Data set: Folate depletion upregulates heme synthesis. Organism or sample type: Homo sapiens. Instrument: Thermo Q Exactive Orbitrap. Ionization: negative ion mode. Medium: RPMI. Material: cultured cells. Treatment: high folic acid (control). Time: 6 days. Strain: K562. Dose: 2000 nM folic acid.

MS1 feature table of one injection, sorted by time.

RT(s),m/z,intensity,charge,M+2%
575,349.060,8.0e4,-,-
576,314.051,1.6e5,-,-
576,289.069,1.4e5,-,-
577,78.959,8.5e5,-,-
577,173.020,6.7e5,-,-
577,134.046,3.5e5,-,-
577,219.051,3.3e5,-,-
577,796.230,3.2e5,-,-
577,183.030,2.8e5,-,-
577,230.030,1.8e5,-,-
577,144.030,1.8e5,-,-
577,111.020,1.7e5,-,-
577,158.009,1.6e5,-,-
577,285.025,1.3e5,-,-
577,491.076,1.2e5,-,-
577,96.977,1.2e5,-,-
577,490.146,1.1e5,-,-
577,260.041,1.0e5,-,-
577,475.048,9.9e4,-,-
577,353.063,8.4e4,-,-
577,275.059,8.3e4,-,-
578,521.132,4.6e5,1,-
578,370.042,4.6e5,1,-
578,302.052,3.5e5,-,-
578,511.124,1.1e5,-,-
579,279.036,7.5e5,-,-
579,305.052,5.6e5,-,-
579,348.057,4.1e5,-,-
579,323.062,3.6e5,1,-
579,258.025,3.3e5,-,-
579,193.035,3.2e5,-,-
579,278.051,3.2e5,-,-
579,262.056,3.2e5,-,-
579,272.041,2.9e5,-,-
579,353.073,2.7e5,-,-
579,298.057,2.5e5,-,-
579,288.036,1.9e5,-,-
579,241.035,1.4e5,-,-
579,307.114,1.0e5,-,-
579,349.041,9.8e4,-,-
